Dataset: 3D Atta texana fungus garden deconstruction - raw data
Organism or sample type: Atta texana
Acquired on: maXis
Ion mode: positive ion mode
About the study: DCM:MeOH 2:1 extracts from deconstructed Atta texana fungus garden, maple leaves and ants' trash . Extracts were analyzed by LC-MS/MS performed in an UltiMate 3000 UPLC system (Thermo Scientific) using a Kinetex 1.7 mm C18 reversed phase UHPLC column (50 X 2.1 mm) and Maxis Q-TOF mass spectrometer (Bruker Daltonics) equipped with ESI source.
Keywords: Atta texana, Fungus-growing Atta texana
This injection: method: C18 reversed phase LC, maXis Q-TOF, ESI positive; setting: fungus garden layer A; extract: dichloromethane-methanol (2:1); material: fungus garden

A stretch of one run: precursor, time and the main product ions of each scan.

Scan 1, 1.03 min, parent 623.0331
274.9315 | 33; 287.9489 | 42; 289.9420 | 69; 290.9285 | 34; 291.9374 | 44; 292.9252 | 35; 329.9579 | 54; 331.9527 | 99; 333.9530 | 38; 351.9592 | 70; 352.9418 | 48; 353.9562 | 52; 373.9663 | 48; 393.9702 | 265; 395.9671 | 51; 413.9745 | 130; 415.9705 | 140; 455.9870 | 188; 457.9800 | 58; 475.9926 | 200; 477.9891 | 342; 478.9827 | 36; 540.0049 | 1000; 541.0076 | 116; 558.0146 | 304; 559.0186 | 51; 623.0305 | 966

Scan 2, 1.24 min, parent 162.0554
116.0503 | 509; 117.0537 | 71; 120.0495 | 61; 134.0622 | 102; 144.0424 | 244; 145.0443 | 54; 162.0530 | 1000

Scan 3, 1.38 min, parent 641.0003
149.0612 | 410; 197.1312 | 397; 220.1195 | 435; 285.2108 | 366; 290.9492 | 397; 297.0608 | 329; 323.1106 | 342; 325.0891 | 354; 330.0923 | 441; 337.0819 | 329; 339.0833 | 460; 352.2222 | 348; 353.0590 | 435; 367.1071 | 584; 383.1350 | 441; 391.1341 | 360; 396.0677 | 447; 405.1453 | 397; 415.0034 | 360; 417.8962 | 397; 540.0190 | 497; 545.0216 | 366; 602.0178 | 1000

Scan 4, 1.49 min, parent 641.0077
95.0860 | 654; 181.0837 | 490; 182.0686 | 471; 303.1852 | 438; 325.1613 | 353; 346.1214 | 346; 377.0822 | 346; 379.1067 | 366; 411.1725 | 438; 431.0146 | 405; 460.9709 | 431; 602.0035 | 1000; 603.0201 | 961; 625.9960 | 373

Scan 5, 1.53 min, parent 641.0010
188.9941 | 198; 227.0954 | 172; 228.9737 | 211; 292.0830 | 185; 343.0921 | 211; 393.0701 | 208; 432.0637 | 195; 468.1065 | 179; 498.0793 | 172; 503.1611 | 175; 514.1219 | 198; 602.0203 | 1000; 603.0500 | 263; 641.0035 | 182

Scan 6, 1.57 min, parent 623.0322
125.9916 | 46; 269.9365 | 36; 274.9341 | 36; 287.9485 | 42; 289.9432 | 76; 290.9261 | 47; 291.9386 | 48; 329.9595 | 43; 331.9530 | 128; 333.9471 | 42; 351.9614 | 95; 353.9549 | 41; 373.9657 | 43; 393.9714 | 232; 395.9658 | 44; 413.9764 | 143; 415.9712 | 129; 455.9887 | 222; 457.9815 | 70; 475.9929 | 219; 477.9889 | 402; 478.9874 | 51; 540.0056 | 1000; 541.0079 | 127; 558.0163 | 332; 559.0181 | 44; 623.0326 | 937

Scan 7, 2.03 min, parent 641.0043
171.0981 | 183; 206.1202 | 151; 255.0435 | 166; 290.0107 | 226; 309.1375 | 174; 343.1797 | 177; 356.9919 | 154; 361.0848 | 154; 465.0349 | 177; 533.1719 | 160; 540.2719 | 211; 602.0203 | 1000; 622.0146 | 189; 637.9778 | 160; 640.9979 | 169

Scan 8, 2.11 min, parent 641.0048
111.0820 | 289; 173.1294 | 268; 185.1230 | 226; 189.0464 | 268; 196.9838 | 238; 213.1294 | 234; 259.0963 | 226; 265.1104 | 302; 291.0629 | 230; 297.1111 | 255; 297.1372 | 289; 333.2108 | 230; 337.2105 | 294; 390.0136 | 226; 429.2305 | 234; 430.2481 | 230; 438.0260 | 289; 527.1552 | 230; 538.0029 | 251; 602.0276 | 1000

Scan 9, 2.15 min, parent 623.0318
269.9364 | 43; 287.9475 | 48; 289.9434 | 60; 290.9290 | 42; 291.9375 | 46; 311.9492 | 36; 329.9583 | 33; 331.9537 | 130; 333.9503 | 39; 351.9598 | 83; 353.9568 | 45; 373.9634 | 54; 391.9738 | 34; 393.9702 | 227; 395.9667 | 50; 413.9764 | 161; 415.9728 | 150; 455.9876 | 207; 457.9823 | 64; 475.9948 | 234; 477.9891 | 381; 478.9904 | 35; 540.0062 | 1000; 541.0098 | 89; 558.0166 | 347; 559.0204 | 47; 623.0320 | 879

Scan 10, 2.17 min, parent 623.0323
269.9385 | 40; 287.9483 | 36; 289.9426 | 71; 290.9287 | 45; 291.9402 | 34; 309.9520 | 34; 329.9575 | 44; 331.9517 | 131; 333.9504 | 42; 351.9596 | 87; 353.9542 | 49; 373.9644 | 57; 393.9701 | 249; 395.9643 | 38; 413.9757 | 146; 415.9725 | 128; 455.9872 | 215; 457.9847 | 51; 475.9943 | 243; 477.9883 | 370; 478.9883 | 40; 540.0049 | 1000; 541.0077 | 120; 558.0169 | 328; 559.0193 | 35; 623.0309 | 907

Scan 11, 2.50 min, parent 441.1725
97.0645 | 101; 112.0330 | 41; 152.0743 | 54; 174.0474 | 63; 179.0662 | 54; 185.0400 | 81; 190.1221 | 43; 203.1337 | 49; 203.1772 | 39; 206.0874 | 73; 212.9781 | 42; 225.1064 | 59; 226.0605 | 38; 226.1092 | 52; 226.1336 | 38; 231.0928 | 39; 241.1493 | 40; 247.0964 | 39; 248.9988 | 42; 253.1029 | 59; 263.0950 | 39; 267.1188 | 39; 283.0781 | 74; 285.1176 | 38; 317.0939 | 44; 327.2225 | 44; 332.0937 | 38; 333.9949 | 42; 377.1408 | 43; 415.2620 | 49; 439.1763 | 72; 441.1730 | 1000

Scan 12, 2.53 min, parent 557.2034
139.0366 | 16; 143.0959 | 15; 146.0651 | 20; 172.1093 | 18; 199.1063 | 18; 226.0215 | 15; 242.0695 | 20; 246.1245 | 15; 263.0888 | 18; 267.1182 | 27; 277.1107 | 17; 279.1192 | 1000; 279.1720 | 20; 280.1205 | 105; 280.1626 | 29; 281.0982 | 43; 281.1331 | 115; 282.1405 | 26; 293.1144 | 16; 298.1352 | 24; 301.0723 | 473; 302.0820 | 20; 303.0714 | 25; 305.0860 | 27; 317.0711 | 17; 323.1494 | 19; 327.1800 | 27; 337.0796 | 21; 337.1393 | 15; 342.1648 | 17; 343.1044 | 24; 345.0173 | 15; 351.1611 | 19; 353.0121 | 16; 355.1263 | 19; 428.9574 | 17

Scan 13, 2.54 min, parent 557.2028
108.0477 | 30; 130.0909 | 17; 137.1349 | 19; 151.1124 | 21; 179.0682 | 28; 191.0062 | 16; 192.0740 | 31; 204.0457 | 17; 213.1292 | 22; 224.1024 | 17; 226.0258 | 36; 249.0683 | 19; 263.0802 | 31; 275.1177 | 21; 277.1011 | 46; 279.1212 | 1000; 280.0864 | 31; 280.1234 | 180; 281.1013 | 73; 281.1377 | 272; 282.1042 | 16; 282.1393 | 42; 283.0770 | 23; 283.1580 | 21; 287.1363 | 21; 301.0722 | 475; 302.0740 | 62; 311.1723 | 27; 327.1759 | 33; 341.0847 | 20; 353.0801 | 17; 403.0560 | 17; 404.0392 | 20; 407.1707 | 19; 454.0302 | 16; 479.0113 | 17

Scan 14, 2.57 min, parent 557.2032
114.0536 | 33; 120.0469 | 43; 161.0789 | 35; 163.0546 | 51; 201.0043 | 31; 208.0833 | 35; 225.1378 | 52; 228.1630 | 40; 236.1234 | 50; 261.0980 | 31; 279.1195 | 1000; 280.1244 | 159; 281.0265 | 39; 281.0976 | 156; 281.1358 | 389; 282.1212 | 35; 283.1304 | 47; 283.1514 | 67; 299.0533 | 36; 299.0811 | 38; 301.0717 | 491; 302.0730 | 53; 303.0797 | 86; 321.1027 | 41; 327.1855 | 49; 329.1405 | 36; 338.2063 | 40; 340.1852 | 37; 341.1303 | 44; 370.1965 | 33; 377.1408 | 34; 386.1089 | 32; 417.0649 | 38; 465.2561 | 36; 541.2108 | 33; 542.2745 | 37

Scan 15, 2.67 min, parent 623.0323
125.9902 | 41; 269.9353 | 49; 287.9464 | 44; 289.9405 | 73; 290.9259 | 40; 291.9369 | 42; 329.9576 | 36; 331.9536 | 120; 333.9492 | 37; 351.9594 | 100; 352.9445 | 37; 353.9554 | 49; 373.9650 | 50; 393.9688 | 252; 395.9662 | 43; 413.9756 | 166; 415.9709 | 150; 455.9860 | 200; 457.9823 | 60; 475.9929 | 276; 477.9876 | 353; 478.9872 | 42; 540.0060 | 1000; 541.0074 | 134; 558.0154 | 362; 559.0179 | 41; 623.0322 | 957

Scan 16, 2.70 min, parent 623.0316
125.9922 | 36; 247.9325 | 36; 269.9364 | 52; 274.9311 | 38; 287.9468 | 45; 289.9422 | 85; 290.9264 | 48; 291.9381 | 36; 309.9514 | 38; 311.9460 | 46; 329.9583 | 37; 331.9541 | 128; 333.9486 | 44; 351.9602 | 96; 353.9551 | 41; 373.9635 | 52; 393.9701 | 240; 395.9655 | 50; 413.9753 | 138; 415.9711 | 148; 455.9865 | 204; 457.9797 | 63; 475.9926 | 252; 477.9886 | 400; 478.9870 | 46; 540.0055 | 1000; 541.0086 | 106; 558.0162 | 338; 559.0187 | 47; 623.0320 | 913

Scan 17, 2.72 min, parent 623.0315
125.9913 | 39; 269.9366 | 45; 274.9337 | 38; 287.9474 | 54; 289.9421 | 67; 290.9283 | 45; 291.9375 | 45; 311.9470 | 40; 329.9587 | 37; 331.9540 | 126; 333.9518 | 36; 349.9642 | 37; 351.9602 | 104; 352.9481 | 37; 353.9571 | 51; 373.9639 | 47; 393.9722 | 225; 395.9669 | 42; 413.9781 | 171; 415.9743 | 138; 455.9882 | 199; 457.9833 | 61; 475.9947 | 242; 477.9904 | 391; 478.9857 | 47; 540.0074 | 1000; 541.0111 | 113; 558.0173 | 317; 559.0244 | 40; 623.0327 | 928

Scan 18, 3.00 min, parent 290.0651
107.0847 | 49; 121.0998 | 41; 122.1032 | 37; 130.0506 | 61; 136.0391 | 43; 136.0591 | 41; 147.1127 | 34; 149.0972 | 71; 149.1375 | 33; 152.0355 | 68; 153.0408 | 303; 158.0638 | 34; 161.0500 | 35; 165.1185 | 40; 170.0613 | 204; 172.0782 | 65; 175.1080 | 56; 182.1525 | 35; 187.1009 | 40; 189.0862 | 34; 196.1336 | 98; 198.0542 | 302; 199.0596 | 118; 211.1408 | 54; 215.0745 | 34; 216.0660 | 61; 226.0473 | 91; 227.0572 | 70; 230.0447 | 47; 254.0458 | 1000; 255.0473 | 119; 256.0491 | 77; 265.0827 | 39; 272.0531 | 96; 273.0601 | 66; 290.0683 | 52

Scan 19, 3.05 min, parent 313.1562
98.9703 | 62; 103.0542 | 89; 107.0867 | 89; 112.0827 | 47; 120.0794 | 1000; 121.0843 | 106; 127.1051 | 51; 143.0324 | 46; 149.0600 | 71; 151.0390 | 59; 159.0935 | 57; 172.0945 | 47; 177.0904 | 43; 179.0833 | 65; 187.1234 | 47; 191.1014 | 44; 197.1156 | 67; 199.1511 | 46; 202.0526 | 48; 210.0436 | 56; 213.1275 | 51; 217.1175 | 46; 219.0998 | 51; 225.1063 | 76; 233.0269 | 59; 253.0035 | 47; 255.1270 | 67; 265.1998 | 51; 268.0983 | 52; 268.1615 | 61; 277.1550 | 74; 293.1398 | 73; 294.1957 | 44; 311.1473 | 194; 311.1830 | 671; 313.1581 | 79

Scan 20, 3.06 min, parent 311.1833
101.1086 | 22; 103.0555 | 39; 105.0690 | 18; 111.0799 | 16; 118.0683 | 19; 120.0811 | 369; 121.0822 | 17; 125.0208 | 17; 131.0882 | 16; 132.1035 | 16; 133.0908 | 22; 147.1213 | 19; 157.0293 | 15; 161.0945 | 17; 166.0816 | 27; 178.0881 | 15; 186.0835 | 16; 189.0903 | 17; 192.0273 | 14; 193.1271 | 24; 196.1019 | 17; 199.0072 | 15; 207.1336 | 30; 215.1034 | 23; 234.1447 | 18; 245.1241 | 16; 247.1353 | 15; 251.0894 | 17; 253.0195 | 14; 260.0279 | 14; 267.1230 | 14; 275.1567 | 16; 292.1548 | 15; 294.1689 | 16; 309.1664 | 73; 311.1827 | 1000

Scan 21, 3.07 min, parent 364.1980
95.0512 | 36; 95.0743 | 29; 96.0941 | 43; 107.0867 | 32; 119.0856 | 64; 121.0274 | 43; 123.0415 | 30; 136.0626 | 1000; 137.0478 | 152; 139.0040 | 43; 149.0958 | 57; 151.0388 | 47; 163.1438 | 29; 170.1214 | 28; 173.1283 | 108; 174.0776 | 32; 177.0851 | 29; 189.1637 | 30; 193.1187 | 61; 201.0921 | 31; 203.0573 | 42; 211.1328 | 64; 212.1168 | 32; 214.1675 | 29; 219.0938 | 37; 223.1022 | 29; 245.1537 | 36; 257.0640 | 32; 271.0414 | 28; 287.1254 | 43; 300.1868 | 33; 311.1324 | 29; 324.2295 | 30; 331.1872 | 29; 347.1663 | 39; 364.1968 | 262

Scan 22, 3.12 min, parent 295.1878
95.0527 | 68; 103.0581 | 66; 105.0705 | 70; 109.1030 | 59; 122.0136 | 81; 122.1288 | 113; 130.0789 | 60; 131.0833 | 80; 135.0813 | 107; 138.9817 | 81; 142.0805 | 70; 152.0597 | 49; 159.1134 | 64; 163.0769 | 53; 167.0046 | 59; 172.0922 | 76; 175.1408 | 50; 178.1220 | 52; 179.0383 | 89; 182.0448 | 72; 191.1068 | 102; 196.0726 | 66; 201.0504 | 53; 206.1280 | 78; 229.1249 | 57; 230.1479 | 70; 237.1116 | 77; 251.1302 | 68; 252.1978 | 69; 253.1174 | 55; 276.2022 | 51; 278.1750 | 59; 279.1197 | 77; 283.0854 | 62; 288.0536 | 50; 295.1872 | 1000

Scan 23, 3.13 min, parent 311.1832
105.0684 | 67; 111.0779 | 68; 121.0653 | 60; 121.1024 | 118; 123.0831 | 70; 125.0600 | 90; 125.0917 | 58; 128.0593 | 69; 131.0900 | 61; 143.0843 | 60; 145.0900 | 93; 149.0022 | 62; 151.0756 | 62; 154.1527 | 60; 155.1043 | 79; 156.0723 | 73; 161.0661 | 84; 165.0852 | 61; 169.0231 | 89; 173.1327 | 84; 179.0734 | 96; 185.0252 | 68; 194.0916 | 65; 195.0035 | 64; 202.1022 | 71; 203.0794 | 99; 205.1222 | 93; 206.0929 | 78; 218.1435 | 82; 219.0609 | 65; 231.0924 | 134; 260.0496 | 68; 271.0754 | 69; 304.1375 | 59; 309.1612 | 105; 311.1813 | 1000

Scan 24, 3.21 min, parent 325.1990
105.0738 | 63; 121.1055 | 59; 123.0766 | 76; 136.0421 | 48; 136.0866 | 61; 145.1013 | 67; 148.0886 | 71; 149.0908 | 86; 152.0430 | 48; 155.0802 | 48; 161.1033 | 49; 169.1138 | 47; 170.9829 | 47; 171.1259 | 48; 175.1127 | 117; 178.0885 | 59; 182.0727 | 52; 192.0871 | 54; 193.1077 | 48; 205.0989 | 57; 208.1047 | 50; 209.1015 | 48; 216.1060 | 60; 222.1557 | 46; 225.1515 | 58; 240.9679 | 53; 257.1063 | 58; 263.0780 | 47; 273.0627 | 55; 279.1515 | 47; 283.1351 | 51; 307.1482 | 51; 307.1838 | 76; 323.1493 | 138; 323.1826 | 97; 325.1947 | 1000

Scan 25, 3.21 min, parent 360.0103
102.0608 | 80; 120.0820 | 68; 121.1026 | 67; 123.0826 | 66; 123.1290 | 73; 125.0928 | 102; 130.0802 | 73; 132.1068 | 66; 153.1307 | 76; 161.1289 | 71; 165.0882 | 79; 165.1254 | 92; 173.0852 | 75; 173.1264 | 97; 179.1039 | 79; 191.0326 | 79; 199.1815 | 1000; 200.1802 | 152; 201.1907 | 136; 211.1510 | 70; 219.1108 | 73; 220.1521 | 102; 221.1178 | 98; 226.0923 | 75; 227.0549 | 76; 227.1718 | 95; 228.1764 | 82; 260.1326 | 68; 260.2118 | 69; 281.1757 | 69; 287.1649 | 66; 302.1787 | 90; 305.1910 | 81; 357.2237 | 81; 358.1971 | 76; 358.2271 | 95

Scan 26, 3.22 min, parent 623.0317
287.9465 | 46; 289.9420 | 69; 290.9273 | 32; 291.9384 | 47; 311.9487 | 34; 329.9565 | 60; 331.9534 | 122; 333.9500 | 37; 351.9609 | 88; 353.9549 | 50; 371.9676 | 33; 373.9647 | 45; 393.9703 | 226; 395.9663 | 47; 411.9800 | 35; 413.9765 | 162; 415.9721 | 161; 455.9861 | 199; 457.9845 | 71; 475.9931 | 232; 477.9891 | 343; 478.9865 | 43; 540.0049 | 1000; 541.0095 | 121; 558.0165 | 363; 559.0182 | 34; 623.0313 | 878

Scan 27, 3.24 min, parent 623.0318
125.9908 | 45; 269.9375 | 38; 274.9326 | 40; 287.9485 | 52; 289.9434 | 87; 290.9269 | 42; 291.9389 | 41; 329.9563 | 36; 331.9546 | 129; 333.9497 | 41; 349.9645 | 38; 351.9605 | 81; 353.9558 | 55; 373.9645 | 48; 393.9702 | 249; 395.9669 | 50; 413.9766 | 164; 415.9732 | 150; 416.9634 | 38; 455.9866 | 200; 457.9844 | 74; 475.9937 | 244; 476.9948 | 35; 477.9897 | 419; 478.9925 | 56; 540.0057 | 1000; 541.0082 | 142; 558.0167 | 399; 559.0204 | 46; 623.0326 | 957

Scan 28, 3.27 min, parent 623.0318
287.9485 | 37; 289.9432 | 62; 290.9279 | 38; 291.9371 | 43; 329.9587 | 43; 331.9546 | 121; 351.9615 | 85; 353.9566 | 47; 393.9701 | 199; 395.9680 | 40; 413.9767 | 118; 415.9733 | 134; 455.9869 | 202; 457.9819 | 61; 475.9936 | 222; 477.9892 | 394; 478.9887 | 46; 540.0056 | 959; 541.0078 | 108; 558.0160 | 324; 623.0320 | 1000

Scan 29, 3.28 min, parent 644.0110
125.0622 | 37; 137.0603 | 31; 146.1155 | 35; 159.0895 | 36; 177.1634 | 40; 195.1180 | 38; 207.0992 | 60; 221.0828 | 31; 245.0771 | 54; 256.0786 | 34; 270.0848 | 31; 284.1267 | 37; 290.0664 | 68; 291.0680 | 36; 305.1397 | 40; 309.1711 | 82; 311.1799 | 61; 312.1860 | 54; 313.1989 | 119; 323.1732 | 37; 345.1775 | 39; 352.1783 | 37; 353.1560 | 62; 355.1721 | 1000; 356.1792 | 284; 357.1826 | 36; 381.1105 | 41; 444.1571 | 33; 447.6796 | 42; 453.0188 | 38; 461.1213 | 34; 490.1172 | 34; 602.0314 | 60; 607.2966 | 32; 629.2745 | 31; 641.2903 | 39

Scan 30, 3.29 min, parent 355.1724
107.0807 | 15; 125.0607 | 23; 125.0955 | 15; 133.1066 | 14; 137.0696 | 13; 147.0327 | 15; 158.0994 | 22; 159.1142 | 16; 162.0536 | 16; 166.0468 | 41; 180.0563 | 25; 181.1260 | 14; 182.0552 | 13; 187.1171 | 14; 193.0846 | 13; 193.1169 | 52; 197.1326 | 13; 200.1584 | 13; 203.0508 | 93; 204.0797 | 14; 204.1015 | 33; 221.1166 | 13; 222.1112 | 234; 223.1169 | 20; 226.1092 | 15; 238.0780 | 13; 239.0959 | 20; 259.0824 | 14; 265.1472 | 17; 268.0848 | 24; 272.1425 | 16; 311.0896 | 14; 339.2087 | 14; 353.1601 | 22; 353.1922 | 109; 355.1724 | 1000
